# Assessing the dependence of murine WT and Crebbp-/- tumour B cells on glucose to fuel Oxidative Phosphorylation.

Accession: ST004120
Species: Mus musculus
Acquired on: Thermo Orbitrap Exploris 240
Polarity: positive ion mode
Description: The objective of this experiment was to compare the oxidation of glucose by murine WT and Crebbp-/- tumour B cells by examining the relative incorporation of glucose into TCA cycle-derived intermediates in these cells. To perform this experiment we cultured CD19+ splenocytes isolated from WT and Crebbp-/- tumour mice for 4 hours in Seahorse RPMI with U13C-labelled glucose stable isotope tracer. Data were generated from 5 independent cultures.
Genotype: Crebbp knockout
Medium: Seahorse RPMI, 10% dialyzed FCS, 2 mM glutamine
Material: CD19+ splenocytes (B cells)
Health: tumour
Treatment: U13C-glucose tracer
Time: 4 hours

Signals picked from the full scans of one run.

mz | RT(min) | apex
100.076 | 0.05 | 5.7e6
171.113 | 0.21 | 3.3e6
175.123 | 0.23 | 1.2e6
95.061 | 0.31 | 1.1e6
100.076 | 0.34 | 5.3e6
171.113 | 0.34 | 3.3e6
104.071 | 0.41 | 2.0e6
95.061 | 0.46 | 1.1e6
212.095 | 0.57 | 3.0e7
104.071 | 0.63 | 2.0e6
85.076 | 0.65 | 1.8e6
98.071 | 0.65 | 1.1e6
161.107 | 0.66 | 2.3e6
212.095 | 0.68 | 2.9e7
104.071 | 0.68 | 2.1e6
171.113 | 0.70 | 3.4e6
95.061 | 0.70 | 1.1e6
85.076 | 0.74 | 2.3e6
103.087 | 0.74 | 1.5e6
98.071 | 0.74 | 1.1e6
212.095 | 0.79 | 3.0e7
171.113 | 0.89 | 3.5e6
212.095 | 0.90 | 3.1e7
104.071 | 0.98 | 2.2e6
104.071 | 1.14 | 2.7e6
161.107 | 1.14 | 2.4e6
175.123 | 1.14 | 1.3e6
212.095 | 1.16 | 5.9e7
100.076 | 1.16 | 5.7e6
171.113 | 1.16 | 4.5e6
194.085 | 1.16 | 1.8e6
766.560 | 1.19 | 3.1e6
836.544 | 1.20 | 7.9e6
788.544 | 1.20 | 3.4e6
812.545 | 1.20 | 2.1e6
876.560 | 1.20 | 1.8e6
808.513 | 1.20 | 1.4e6
840.576 | 1.20 | 1.2e6
161.107 | 1.22 | 2.4e6
766.540 | 1.23 | 3.7e6
765.526 | 1.23 | 3.2e6
776.560 | 1.23 | 2.8e6
637.306 | 1.23 | 2.6e6
774.544 | 1.23 | 2.4e6
670.468 | 1.23 | 1.1e6
638.337 | 1.25 | 1.6e7
748.528 | 1.25 | 8.1e6
792.554 | 1.25 | 4.3e6
790.539 | 1.25 | 3.7e6
84.286 | 1.25 | 3.3e6
778.576 | 1.25 | 1.6e6
81.395 | 1.25 | 1.4e6
72.704 | 1.25 | 1.3e6
654.332 | 1.26 | 2.7e7
832.586 | 1.26 | 6.3e6
768.555 | 1.26 | 5.6e6
752.560 | 1.26 | 3.4e6
621.311 | 1.26 | 3.4e6
724.528 | 1.26 | 2.0e6
742.540 | 1.26 | 2.0e6
780.590 | 1.26 | 1.8e6
808.586 | 1.28 | 3.1e7
806.570 | 1.28 | 2.0e7
834.602 | 1.28 | 7.0e6
764.523 | 1.28 | 5.9e6
750.545 | 1.28 | 4.3e6
836.617 | 1.28 | 3.7e6
740.523 | 1.28 | 3.7e6
830.570 | 1.28 | 1.7e6
89.843 | 1.28 | 1.5e6
796.585 | 1.28 | 1.2e6
794.607 | 1.30 | 1.2e7
818.607 | 1.30 | 7.2e6
756.554 | 1.30 | 6.9e6
792.591 | 1.30 | 6.3e6
780.555 | 1.30 | 4.6e6
744.556 | 1.30 | 2.5e6
754.576 | 1.30 | 2.2e6
531.274 | 1.30 | 2.0e6
87.064 | 1.30 | 1.3e6
90.067 | 1.30 | 1.2e6
726.545 | 1.30 | 1.1e6
758.570 | 1.31 | 8.2e7
782.570 | 1.31 | 5.6e7
784.586 | 1.31 | 4.3e7
786.602 | 1.31 | 3.4e7
810.602 | 1.31 | 2.4e7
768.590 | 1.31 | 8.1e6
735.569 | 1.31 | 5.7e6
548.301 | 1.31 | 4.2e6
770.607 | 1.31 | 4.2e6
84.286 | 1.31 | 4.1e6
730.539 | 1.31 | 3.9e6
384.772 | 1.31 | 3.5e6
391.284 | 1.31 | 3.4e6
86.952 | 1.31 | 2.8e6
87.176 | 1.31 | 2.2e6
814.613 | 1.31 | 2.0e6
822.638 | 1.31 | 2.0e6
716.523 | 1.31 | 1.9e6
